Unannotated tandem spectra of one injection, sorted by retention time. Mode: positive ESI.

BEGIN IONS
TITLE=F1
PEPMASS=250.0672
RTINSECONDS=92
65.0383 21
67.0416 6
78.0341 8
80.0496 10
92.0497 72
93.0486 10
94.0532 13
95.0605 37
96.0455 5
108.0442 100
109.0486 5
110.0614 7
156.0110 18
167.0611 14
168.0680 8
183.0808 3
184.0866 56
185.0920 8
END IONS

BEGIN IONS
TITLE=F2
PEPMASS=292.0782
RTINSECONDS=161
65.0394 18
67.0418 14
78.0352 4
92.0497 10
93.0344 19
94.0524 51
95.0613 16
96.0437 4
96.0652 4
106.0634 5
108.0450 54
109.0498 6
134.0600 100
135.0627 5
136.0678 4
150.0519 4
156.0103 13
158.0060 4
162.0675 10
167.0616 11
183.0815 13
184.0874 86
185.0722 7
185.0874 8
198.0207 14
199.0238 4
208.1026 3
226.0965 67
227.0977 10
231.0848 4
END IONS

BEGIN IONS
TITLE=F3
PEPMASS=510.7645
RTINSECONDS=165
70.0667 7
110.0748 4
133.0584 4
183.1498 3
185.1321 5
213.0862 5
230.1143 100
231.1140 5
239.1130 5
436.1935 5
454.2141 7
464.1904 4
482.2011 27
483.2066 4
END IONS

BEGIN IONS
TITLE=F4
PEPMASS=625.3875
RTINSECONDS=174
195.1130 3
203.1036 4
300.1549 10
397.2085 19
398.2127 5
475.9935 3
477.9904 5
540.0059 12
558.0197 4
622.0286 100
623.0306 29
END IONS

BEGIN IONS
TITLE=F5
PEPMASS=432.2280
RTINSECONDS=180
72.0805 71
89.0602 48
117.1034 83
120.0804 29
129.1021 30
130.0641 29
152.0687 54
187.0916 35
188.0699 100
194.0809 61
200.1420 30
205.0992 32
211.1071 46
316.1301 38
END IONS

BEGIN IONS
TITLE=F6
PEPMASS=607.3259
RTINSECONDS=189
101.0704 12
130.0650 13
131.1196 4
159.0924 34
160.0954 8
168.0782 4
170.0590 10
187.0851 6
200.1415 7
201.1484 4
227.1573 6
255.0583 3
255.1499 12
256.1476 6
272.1763 100
273.1786 20
283.1499 6
300.1702 28
302.1771 4
385.2578 11
428.2291 14
448.7375 16
449.2357 14
457.7344 11
458.2326 5
468.9451 4
496.7533 6
514.2714 5
514.3021 6
514.7796 5
549.4795 4
572.3024 3
598.8030 16
599.3062 19
599.8106 4
607.3212 39
END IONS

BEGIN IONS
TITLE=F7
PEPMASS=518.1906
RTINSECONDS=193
89.0604 29
133.0866 100
175.0938 6
177.1133 30
178.1125 8
221.1373 12
229.1224 5
364.3081 5
415.2539 6
456.8177 6
459.2757 6
460.2885 5
499.1345 5
503.3044 53
END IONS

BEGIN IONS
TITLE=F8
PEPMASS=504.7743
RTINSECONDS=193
86.0971 4
87.0452 8
89.0596 69
120.0800 3
131.0701 12
133.0863 100
134.0870 7
171.1118 13
173.1273 8
177.1115 44
201.1218 13
212.1400 5
221.1420 6
231.1686 15
254.1529 20
255.1515 4
257.1856 3
258.1458 4
272.1600 23
273.1600 8
299.2089 4
314.2154 7
325.2261 19
326.2309 6
343.2360 11
353.2191 28
354.2187 6
371.2287 20
372.2363 4
484.3143 10
485.3199 3
502.3175 9
503.2216 3
END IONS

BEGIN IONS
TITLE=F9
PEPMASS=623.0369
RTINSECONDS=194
289.9427 4
331.9565 7
351.9612 5
353.9561 4
373.9640 3
393.9721 13
395.9730 4
413.9767 7
415.9714 10
455.9899 12
475.9955 15
477.9882 30
540.0054 82
541.0078 8
558.0174 26
623.0330 100
END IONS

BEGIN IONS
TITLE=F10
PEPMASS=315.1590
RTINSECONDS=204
84.9595 7
131.0024 6
161.0672 6
163.0318 7
181.0382 8
196.0865 17
207.0529 17
218.0979 19
218.1292 5
227.1058 11
233.0697 12
240.1104 11
249.1175 6
251.0832 28
259.0840 7
270.8640 6
271.1313 17
277.0963 34
293.1439 28
315.1590 100
END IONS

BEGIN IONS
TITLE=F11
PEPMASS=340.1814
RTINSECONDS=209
89.0589 7
144.0755 6
207.0510 6
233.0706 5
234.9246 5
251.0827 9
337.1714 6
337.6696 17
338.1791 7
340.1790 100
END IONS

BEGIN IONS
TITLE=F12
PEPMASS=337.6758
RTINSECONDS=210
89.0619 27
161.0640 19
163.0612 17
183.0777 31
189.0458 20
217.0986 43
221.0734 17
233.0686 39
236.9317 15
240.1119 35
249.1219 20
251.0826 38
277.0988 45
278.1027 16
303.1339 21
315.1573 73
337.6742 100
END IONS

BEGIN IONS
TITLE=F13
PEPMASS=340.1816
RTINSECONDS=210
175.0832 12
242.0810 14
254.1151 12
274.9819 13
340.1797 100
END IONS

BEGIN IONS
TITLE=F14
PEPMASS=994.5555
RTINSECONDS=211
671.3169 7
672.3144 7
768.3772 100
769.3791 39
770.3861 15
788.7081 5
994.5612 48
END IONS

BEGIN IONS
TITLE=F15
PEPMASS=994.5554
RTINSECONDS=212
294.1768 3
508.2430 3
622.0189 3
671.3229 9
734.3980 3
768.3793 100
769.3878 31
770.3817 17
771.3940 5
863.4579 3
994.5478 32
END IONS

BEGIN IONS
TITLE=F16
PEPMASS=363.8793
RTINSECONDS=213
120.0805 4
132.0816 4
361.6850 3
362.1921 100
END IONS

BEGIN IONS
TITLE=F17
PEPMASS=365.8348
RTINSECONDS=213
86.0956 19
120.0815 18
147.0347 17
170.0666 14
307.1032 20
362.6969 19
363.1931 100
363.6903 18
END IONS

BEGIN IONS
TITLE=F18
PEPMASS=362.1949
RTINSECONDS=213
86.0975 2
120.0810 2
133.0850 2
183.0788 2
189.0498 1
218.1000 1
225.0723 1
251.0800 2
252.0851 1
321.1177 2
337.6758 1
348.1432 1
359.1831 2
359.6857 13
360.1827 3
362.1908 100
END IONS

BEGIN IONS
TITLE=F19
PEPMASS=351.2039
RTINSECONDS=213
89.0596 100
133.0865 76
134.0860 8
138.9890 5
144.0784 13
177.1118 38
217.0989 9
283.1702 6
291.9189 5
303.1410 6
END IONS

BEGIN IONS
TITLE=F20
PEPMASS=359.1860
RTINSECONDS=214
84.9618 4
86.0970 9
87.1006 4
89.0591 7
160.9229 3
174.0708 4
177.1144 4
181.0389 3
196.0835 5
199.1810 9
200.1829 4
205.0900 4
207.0575 6
216.1221 3
218.0994 10
233.0694 3
240.1131 12
249.1168 4
251.0810 11
262.1302 6
271.1270 5
277.0963 7
281.0994 4
293.1489 7
295.0713 3
315.6562 7
321.1245 5
333.9564 3
337.1702 14
337.6703 5
359.1831 100
END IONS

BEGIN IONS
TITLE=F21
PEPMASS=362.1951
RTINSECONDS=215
67.0443 5
133.0842 5
238.0024 6
249.1225 5
253.0520 5
337.6763 5
338.9077 8
359.6870 14
362.1915 100
END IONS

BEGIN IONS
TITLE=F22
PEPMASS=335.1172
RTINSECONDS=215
169.0756 7
170.0845 63
171.0868 8
202.0744 85
203.0766 11
233.1052 5
261.1031 6
289.1085 55
290.1133 9
317.1035 100
318.1064 20
319.1105 4
END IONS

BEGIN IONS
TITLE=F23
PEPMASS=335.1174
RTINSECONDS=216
169.0765 10
170.0841 75
171.0882 11
184.0858 4
202.0741 95
203.0773 14
232.1005 4
233.1063 6
261.1020 6
289.1080 53
290.1119 11
317.1036 100
318.1070 17
END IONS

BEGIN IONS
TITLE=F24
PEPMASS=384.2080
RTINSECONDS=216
89.0591 2
131.0694 1
133.0858 1
177.1139 1
207.0533 1
220.0902 1
233.0742 1
277.1007 1
359.1870 1
359.6853 1
381.1900 1
381.6983 6
382.1990 3
382.6902 1
384.2046 100
END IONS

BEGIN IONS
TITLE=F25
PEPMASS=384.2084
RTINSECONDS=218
89.0607 2
90.0623 1
129.0557 1
133.0869 2
144.0760 1
177.1149 1
337.6747 1
359.6875 1
381.1945 1
381.6979 6
382.1974 3
382.6997 1
384.2042 100
END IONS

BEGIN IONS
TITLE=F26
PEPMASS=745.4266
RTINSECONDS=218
745.4195 100
END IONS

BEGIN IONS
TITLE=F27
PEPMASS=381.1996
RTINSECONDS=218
89.0594 9
133.0871 8
144.0773 5
159.0922 2
177.1113 5
183.0801 3
189.0400 2
196.0846 5
205.0866 2
207.0546 4
218.0995 7
233.0696 4
240.1129 5
251.0777 3
262.1223 6
276.9539 2
277.0968 4
284.1346 3
303.1057 2
321.1224 4
337.1767 3
359.1775 8
359.6836 5
360.1784 2
381.1946 100
END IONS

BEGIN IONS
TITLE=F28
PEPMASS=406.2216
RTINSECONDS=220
89.0602 1
133.0854 1
144.0767 1
177.1121 1
381.1974 1
381.6992 1
403.2076 3
403.7115 5
404.2122 1
406.2177 100
END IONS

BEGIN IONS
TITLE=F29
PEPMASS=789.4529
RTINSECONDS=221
89.0597 1
789.4456 100
END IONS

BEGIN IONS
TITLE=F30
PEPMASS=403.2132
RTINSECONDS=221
89.0596 5
133.0873 8
152.0717 1
166.0900 2
177.1109 4
188.1026 1
196.0863 3
218.0962 3
240.1128 3
241.9260 1
251.0819 1
277.0982 4
284.1366 3
287.1505 1
306.1547 1
321.1217 2
350.1779 1
381.1939 8
381.6980 6
391.1962 2
403.2087 100
END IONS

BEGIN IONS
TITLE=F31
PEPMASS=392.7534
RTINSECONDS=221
67.0170 7
87.0419 5
89.0606 100
90.0632 6
122.0648 9
131.0009 10
133.0868 89
134.0905 6
144.0778 12
177.1137 55
179.1191 6
213.1412 6
221.1340 8
283.1810 7
287.1466 7
297.9345 5
337.9629 5
349.1736 5
375.1913 7
391.2006 6
END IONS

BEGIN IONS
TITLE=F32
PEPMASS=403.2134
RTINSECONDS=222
95.0375 5
117.0576 5
133.0859 13
177.1145 8
233.0669 5
240.1140 6
321.1251 5
381.1988 15
381.6921 5
403.2087 100
END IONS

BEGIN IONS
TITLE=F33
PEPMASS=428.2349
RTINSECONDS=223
89.0597 1
133.0857 1
144.0787 1
166.0887 1
177.1118 1
403.2103 1
425.2228 5
425.7261 5
426.2224 1
426.7252 1
428.2303 100
END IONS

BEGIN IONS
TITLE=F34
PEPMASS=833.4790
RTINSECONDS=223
133.0854 1
833.4719 100
END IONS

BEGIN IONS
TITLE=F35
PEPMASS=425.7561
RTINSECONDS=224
89.0606 61
111.0412 12
133.0861 100
134.0843 11
144.0782 52
152.0570 12
166.0902 55
177.1120 69
188.1086 11
196.0870 17
210.1177 11
218.0979 18
221.1423 11
232.1283 11
233.0706 10
240.1124 32
262.1229 25
265.1669 14
285.1440 11
328.1596 12
347.1662 11
375.1993 13
403.2080 40
403.7086 26
END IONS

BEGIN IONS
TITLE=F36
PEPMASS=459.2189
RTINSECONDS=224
89.0600 4
145.0206 6
189.0415 5
207.0535 5
233.0685 11
251.0785 15
277.0968 13
278.1098 4
303.1109 5
321.1260 5
326.1450 6
327.1530 3
348.1539 8
361.1787 3
370.1758 4
392.1861 9
392.6906 13
414.2017 27
414.7049 13
415.2114 7
425.2265 22
428.2302 100
428.7361 33
429.2364 7
429.7346 4
436.2140 78
436.7145 47
437.2176 15
438.2092 4
END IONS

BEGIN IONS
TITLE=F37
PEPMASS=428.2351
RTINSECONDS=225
89.0598 1
133.0858 1
144.0768 1
177.1142 1
403.2095 1
425.2231 4
425.7252 6
426.2250 2
428.2306 100
END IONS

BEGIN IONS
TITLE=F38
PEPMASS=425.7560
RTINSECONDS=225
89.0604 100
131.0721 25
133.0856 73
144.0775 82
166.0874 66
177.1124 40
188.0995 23
232.1293 25
240.1123 30
262.1301 27
328.1623 21
403.2096 62
403.7137 35
414.0967 19
END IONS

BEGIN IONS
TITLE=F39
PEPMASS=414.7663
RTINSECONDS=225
89.0596 64
124.0813 7
133.0863 100
144.0771 21
166.0897 16
175.0952 16
177.1111 37
188.1030 7
221.1400 8
283.1776 8
297.0131 8
338.9316 8
347.0960 7
347.1657 9
349.1860 8
END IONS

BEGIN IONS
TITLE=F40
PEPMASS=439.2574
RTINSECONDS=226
87.0446 5
89.0599 85
122.0628 5
124.0841 6
131.0719 4
133.0860 100
134.0890 10
144.0768 52
151.0778 5
155.1000 4
166.0901 17
177.1119 55
178.1169 7
179.1278 5
188.1034 15
210.1168 6
221.1406 20
261.1312 3
265.1662 7
283.1698 5
309.1886 3
331.1735 6
349.1864 4
391.1883 4
419.2269 5
435.2225 3
END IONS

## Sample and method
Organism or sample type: Homo sapiens
Mass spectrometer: maXis
Preparation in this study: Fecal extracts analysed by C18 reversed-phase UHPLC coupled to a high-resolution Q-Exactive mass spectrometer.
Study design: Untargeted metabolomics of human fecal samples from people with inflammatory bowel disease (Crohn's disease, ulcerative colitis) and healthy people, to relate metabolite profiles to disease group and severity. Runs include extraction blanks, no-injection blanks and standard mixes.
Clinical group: ulcerative colitis
Material: feces
Data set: IBD Severity Part 2 Human Samples
